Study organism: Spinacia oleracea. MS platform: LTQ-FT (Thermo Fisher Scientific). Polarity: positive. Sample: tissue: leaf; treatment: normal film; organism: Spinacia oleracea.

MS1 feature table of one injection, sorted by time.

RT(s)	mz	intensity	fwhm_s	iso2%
2106	425.261	1.1e4	11	-
2108	789.758	1.6e4	11	-
2108	309.998	1.5e4	13	-
2108	681.147	1.1e4	11	-
2108	502.578	1.1e4	11	-
2110	1103.706	2.6e4	1484	-
2110	1105.638	1.1e4	18	-
2111	308.001	1.6e4	44	-
2111	381.036	1.2e4	138	-
2115	691.027	1.6e4	7	-
2115	614.249	1.6e4	11	-
2117	541.282	2.4e4	89	-
2119	691.068	1.6e4	9	-
2119	614.285	1.4e4	15	-
2119	789.787	1.3e4	14	-
2119	425.276	1.0e4	13	-
2119	552.859	1.0e4	15	-
2119	378.030	8.7e3	53	-
2120	541.616	9.7e3	31	-
2122	368.585	8.9e3	44	-
2126	691.083	2.0e4	22	-
2126	614.298	2.0e4	18	-
2126	617.421	1.9e4	11	-
2126	552.870	1.7e4	22	-
2126	394.910	1.3e4	20	-
2126	425.287	1.3e4	22	-
2126	460.725	1.3e4	9	-
2126	921.433	1.2e4	38	-
2126	1382.124	1.1e4	20	-
2126	368.581	8.7e3	32	-
2128	490.294	2.8e4	9	-
2130	502.610	1.4e4	20	-
2130	812.419	9.5e3	34	-
2131	789.806	1.6e4	24	-
2131	1105.714	1.2e4	20	-
2133	309.998	1.6e4	18	-
2133	614.328	1.5e4	22	-
2135	541.282	2.6e4	23	-
2135	394.912	1.0e4	31	-
2135	651.361	9.3e3	7	-
2137	308.001	1.5e4	13	-
2138	552.858	1.2e4	23	-
2138	460.716	9.1e3	11	-
2138	394.903	9.1e3	16	-
2140	614.310	1.4e4	14	-
2140	552.880	1.2e4	14	-
2140	425.297	9.0e3	14	-
2140	502.622	9.0e3	7	-
2142	304.640	1.0e4	23	-
2146	541.282	2.2e4	34	-
2146	552.865	1.5e4	11	-
2146	502.606	1.2e4	7	-
2146	460.721	1.0e4	11	-
2148	1105.698	1.1e4	13	-
2148	1382.105	9.7e3	13	-
2148	405.207	9.0e3	105	-
2149	552.849	1.4e4	16	-
2149	395.243	9.9e3	9	-
2149	394.896	9.2e3	11	-
2151	308.001	1.6e4	28	-
2153	502.613	9.0e3	26	-
2155	812.419	1.4e4	32	-
2155	439.358	1.1e4	9	-
2155	914.512	1.1e4	9	-
2155	789.847	1.1e4	11	-
2155	500.278	9.2e3	11	-
2157	789.821	1.3e4	11	-
2157	502.622	1.0e4	10	-
2157	394.916	8.8e3	8	-
2159	236.184	2.7e4	10	-
2159	614.313	1.7e4	8	-
2159	614.301	1.5e4	32	-
2159	552.873	1.3e4	24	-
2159	304.640	9.6e3	34	-
2163	1124.826	1.0e4	10	-
2165	789.793	1.6e4	21	-
2165	394.907	1.3e4	34	-
2166	614.290	2.1e4	15	-
2166	1093.571	1.9e4	17	-
2166	617.421	1.8e4	9	-
2166	552.861	1.6e4	13	-
2166	308.001	1.4e4	17	-
2166	425.282	1.3e4	19	-
2166	460.720	1.1e4	15	-
2166	368.579	9.2e3	13	-
2168	394.901	1.2e4	17	-
2168	502.597	9.9e3	15	-
2174	309.998	1.8e4	17	-
2174	782.541	1.0e4	9	-
2176	502.591	1.3e4	16	-
2178	339.188	1.2e4	6	-
2178	612.209	8.6e3	18	-
2180	691.050	2.9e4	16	-
2180	614.269	2.9e4	16	-
2180	699.358	2.7e4	14	-
2180	552.841	2.6e4	18	-
2180	1485.770	2.5e4	10	-
2180	338.693	2.4e4	8	-
2180	789.768	2.2e4	14	-
2180	1120.734	2.1e4	25	-
2180	394.889	2.0e4	16	-
2180	502.584	1.9e4	14	-
2180	1148.603	1.9e4	12	-
2180	425.266	1.8e4	16	-
2180	921.384	1.7e4	27	-
2180	736.413	1.7e4	12	-
2180	460.703	1.7e4	16	-
2180	1105.658	1.6e4	13	-
2180	226.131	1.5e4	6	-
2180	747.430	1.3e4	12	-
2180	715.332	1.3e4	16	-
2180	368.565	1.2e4	12	-
2180	1458.152	1.2e4	10	-
2180	1026.489	1.0e4	12	-
2180	843.455	1.0e4	10	-
2180	1052.409	9.5e3	8	-
2180	704.335	9.4e3	10	-
2180	696.349	9.1e3	8	-
2180	378.030	8.9e3	61	-
2180	345.530	8.8e3	16	-
2182	1132.743	2.0e4	52	-
2182	1382.056	1.6e4	19	-
2184	610.213	1.1e4	22	-
2184	425.272	9.1e3	23	-
2184	1232.624	8.5e3	14	-
2186	425.261	1.1e4	27	-
2186	502.578	9.2e3	16	-
2186	552.823	8.9e3	6	-
2188	614.250	1.2e4	26	-
2188	552.828	1.2e4	26	-
2188	1238.697	9.3e3	8	-
2190	249.206	2.6e4	16	-
2190	840.403	2.4e4	25	-
2192	266.233	2.2e4	18	-
2192	541.282	2.1e4	12	-
2192	394.880	1.1e4	20	-
2196	308.001	1.4e4	11	-
2198	404.207	1.6e4	9	-
2198	607.266	1.3e4	326	-
2199	236.184	2.5e4	17	-
2199	995.455	1.2e4	11	-
2199	766.206	1.0e4	11	-
2201	541.615	9.6e3	19	-
2203	691.056	2.1e4	17	-
2203	614.275	2.1e4	17	-
2203	394.895	1.4e4	19	-
2203	425.272	1.4e4	15	-
2203	963.046	1.2e4	28	-
2203	1382.072	1.2e4	19	-
2203	857.519	1.1e4	34	-
2203	368.569	9.6e3	23	-
2205	350.117	2.9e4	48	-
2207	673.566	2.6e4	35	-
2209	963.295	1.3e4	20	-
2214	1095.566	2.3e4	13	-
2214	502.607	1.3e4	20	-
2214	1054.060	1.2e4	7	-
2216	325.238	1.5e4	9	-
2216	614.311	1.1e4	30	-
2218	225.796	2.9e4	7	-
2218	425.291	2.8e4	6	-
2218	394.913	2.5e4	15	-
2218	1180.687	2.4e4	7	-
2218	460.729	2.4e4	13	-
2218	715.332	1.9e4	14	-
2218	368.586	1.8e4	9	-
2218	1149.606	1.5e4	12	-
2218	368.578	1.1e4	28	-
2218	502.625	9.1e3	11	-
2220	552.860	2.9e4	14	-
2220	789.792	2.8e4	14	-
2220	747.429	2.1e4	13	-
2220	502.600	2.0e4	16	-
2220	368.573	1.5e4	18	-
2220	338.693	1.5e4	13	-
2220	253.080	1.4e4	9	-
2220	1026.488	1.4e4	9	-
2220	761.444	1.3e4	11	-
2222	394.889	2.3e4	13	-
2222	308.001	2.2e4	22	-
2222	394.901	2.1e4	14	-
2222	460.703	2.1e4	17	-
2222	425.265	2.0e4	10	-
2222	515.312	1.4e4	9	-
2222	497.311	1.3e4	7	-
2222	766.403	1.3e4	13	-
2222	614.249	1.2e4	14	-
2222	347.200	1.2e4	9	-
2222	1097.711	1.1e4	9	-
2222	425.259	1.0e4	10	-
2222	345.540	8.7e3	23	-
2223	1105.682	2.7e4	10	-
2223	1148.601	1.8e4	14	-
2223	460.718	1.8e4	28	-
2223	126.544	1.8e4	10	-
2223	394.906	1.7e4	38	-
2223	1052.411	1.3e4	9	-
2223	325.208	1.0e4	7	-
2225	394.895	2.9e4	10	-
2225	502.590	2.9e4	10	-
2225	921.402	2.6e4	10	-
2225	1105.667	2.6e4	10	-
2225	425.271	2.4e4	12	-
2225	460.710	2.3e4	17	-
2225	345.534	1.3e4	10	-
2225	963.545	9.7e3	27	-
2225	327.692	9.2e3	17	-
2227	861.361	2.9e4	14	-
2229	309.998	1.6e4	23	-
2229	691.039	1.1e4	17	-
2230	394.915	1.3e4	8	-
2230	502.614	1.1e4	7	-
2232	541.282	2.9e4	92	-
2232	308.001	1.7e4	30	-
2232	425.280	1.2e4	13	-
2233	552.865	1.8e4	13	-
2233	425.284	1.3e4	37	-
2235	541.616	9.2e3	37	-
2237	810.889	1.2e4	263	-
2237	921.413	1.2e4	21	-
2237	304.640	9.5e3	68	-
2237	1141.660	8.6e3	64	-
2238	551.353	1.3e4	51	-
2240	789.807	1.2e4	9	-
2245	394.892	9.4e3	27	-
2247	546.329	1.8e4	9	-
2247	789.777	1.6e4	18	-
2247	552.849	1.5e4	18	-
2247	394.897	1.2e4	13	-
2247	502.593	1.1e4	18	-
2247	460.713	1.0e4	29	-
2249	990.602	3.3e4	9	-
2249	1095.568	3.2e4	11	22
2249	469.280	2.6e4	11	-
2249	836.402	1.6e4	11	-
2249	1053.559	1.5e4	11	-
2249	1105.664	1.1e4	20	-
2249	425.273	9.9e3	27	-
2249	1230.842	9.8e3	8	-
2249	921.394	9.5e3	18	-
2249	509.273	9.5e3	13	-
2251	691.035	1.6e4	9	-
2251	614.258	1.5e4	13	-
2251	552.832	1.2e4	15	-
2251	995.558	9.0e3	9	-
2253	378.030	8.8e3	28	-
2255	552.864	1.6e4	13	-
2255	394.904	1.3e4	9	-
2255	236.183	1.1e4	15	-
2256	615.405	1.7e4	27	-
2258	426.262	1.1e4	11	-
2260	614.299	1.3e4	7	-
2260	1105.705	9.6e3	13	-
2260	394.909	8.8e3	11	-
2262	691.082	1.4e4	16	-
2262	789.805	1.2e4	13	-
2266	614.265	1.9e4	24	-
2266	552.835	1.6e4	18	-
2266	460.697	1.0e4	18	-
2267	394.884	1.0e4	22	-
2267	425.260	9.3e3	22	-
2271	304.640	8.6e3	49	-
2273	502.578	1.0e4	20	-
2275	807.381	3.0e4	26	-
2275	425.270	8.9e3	15	-
2276	308.001	1.9e4	24	-
2276	502.586	1.1e4	12	-
2276	1382.048	1.1e4	24	-
2278	691.033	1.0e4	9	-
2278	1431.121	9.0e3	21	-
2280	1073.839	2.5e4	10	-
2280	502.598	1.1e4	21	-
2280	425.279	1.0e4	17	-
2282	394.887	9.9e3	15	-
2283	951.550	2.5e4	8	-
2283	1073.591	2.0e4	22	-
2283	552.843	1.5e4	20	-
2283	394.890	1.3e4	22	-
2283	502.580	1.1e4	13	-
2283	425.264	1.0e4	12	-
2283	460.701	1.0e4	22	-
2285	691.044	2.0e4	32	-
2285	789.761	1.6e4	31	-
2285	1084.553	1.1e4	11	-
2285	382.030	8.8e3	88	-
2286	691.057	1.9e4	10	-
2286	614.277	1.8e4	7	-
2286	552.851	1.5e4	7	-
2286	1073.340	1.1e4	10	-
2286	425.273	1.1e4	6	-
2286	394.898	1.1e4	10	-
2286	460.712	1.0e4	24	-
2286	1104.708	9.6e3	121	-
2286	203.098	8.8e3	67	-
2288	1073.843	2.3e4	12	-
2288	614.262	1.8e4	15	-
2288	470.358	9.2e3	21	-
2290	236.184	2.8e4	76	-
2290	551.353	1.9e4	144	-
2290	1432.120	8.7e3	24	-
2293	1105.716	1.0e4	23	-
2295	691.101	1.6e4	11	-
2295	614.315	1.5e4	7	-
2295	812.421	1.0e4	59	-
2295	394.921	8.5e3	7	-
2297	381.036	1.2e4	78	-
2297	921.434	1.1e4	25	-
2299	691.085	1.7e4	18	-
2299	425.285	1.1e4	43	-
2301	552.873	1.4e4	13	-
2301	394.910	1.0e4	15	-
2301	460.727	8.8e3	15	-
2302	789.807	1.4e4	25	-
2302	1382.122	1.1e4	27	-
2302	425.289	8.5e3	13	-
2308	696.418	2.5e4	9	-
2308	614.270	1.2e4	13	-
2308	661.381	1.0e4	13	-
2308	552.845	9.4e3	18	-
2308	394.894	8.9e3	13	-
2310	552.853	1.4e4	20	-
2311	308.001	1.9e4	23	97
2313	460.721	1.0e4	32	-
2313	608.286	9.3e3	12	-
2317	236.184	2.6e4	35	-
2317	789.794	1.5e4	34	-
2317	1382.102	1.2e4	39	-
2317	1105.698	1.1e4	25	-
2317	394.904	1.1e4	16	-
2317	425.281	1.1e4	27	-
2317	425.271	9.8e3	11	-
2317	394.897	9.2e3	9	-
2319	691.069	1.9e4	29	-
2319	614.287	1.8e4	31	-
2319	552.860	1.6e4	23	-
2319	253.086	1.2e4	25	-
2319	502.599	1.1e4	18	-
2320	350.117	2.9e4	35	-
2322	551.854	1.1e4	25	-
2324	691.079	1.8e4	21	-
2324	614.294	1.7e4	27	-
2324	552.865	1.5e4	27	-
2324	921.426	1.2e4	18	-
2324	381.036	1.2e4	71	-
2328	614.313	1.8e4	7	-
2328	691.102	1.7e4	9	-
2328	552.885	1.4e4	9	-
2328	502.621	1.1e4	9	-
2328	460.738	9.1e3	23	-
2328	425.296	8.8e3	11	-
2329	789.819	1.3e4	11	-
2329	253.086	1.3e4	26	-
2329	394.907	1.1e4	34	-
2329	552.873	1.1e4	21	-
2329	921.455	1.0e4	13	-
2329	1105.733	9.3e3	9	-
2329	304.640	8.5e3	98	-
2335	541.282	2.2e4	16	-
2335	620.365	8.8e3	11	-
2336	691.048	1.7e4	12	-
2336	394.891	1.3e4	12	-
2336	502.589	1.1e4	12	-
2336	460.710	1.1e4	21	-
2336	425.269	1.0e4	11	-
2336	1105.656	9.8e3	7	-
2338	614.263	1.6e4	7	-
2338	789.766	1.3e4	12	-
2338	552.838	1.3e4	17	-
2338	1382.047	1.1e4	10	-
2338	921.390	9.5e3	14	-
2340	394.884	1.1e4	14	-
2340	425.260	1.1e4	9	-
2343	614.285	1.8e4	19	-
2343	490.294	1.3e4	12	-
2343	1105.682	1.2e4	10	-
2343	1126.603	1.2e4	12	-
2343	921.409	1.1e4	19	-
2345	308.001	1.8e4	14	-
2345	552.857	1.5e4	15	-
2345	460.717	9.1e3	19	-
2347	809.397	2.6e4	33	-
2347	691.063	2.0e4	15	-
2347	502.594	1.0e4	15	-
2350	541.282	2.5e4	41	-
2350	810.389	1.7e4	226	-
2352	696.419	2.0e4	11	-
2352	614.310	1.6e4	5	-
2352	551.854	1.2e4	37	-
2352	502.619	9.6e3	19	-
2352	1141.662	9.4e3	114	-
2354	1049.564	1.3e4	28	-
2355	614.297	1.9e4	14	-
2355	552.867	1.7e4	14	-
2355	1049.815	1.4e4	35	-
2355	394.912	1.3e4	18	-
2355	502.608	1.2e4	14	-
2355	921.431	1.2e4	14	-
2355	460.725	1.1e4	18	-
2355	425.285	1.0e4	16	-
2357	691.084	2.0e4	21	-
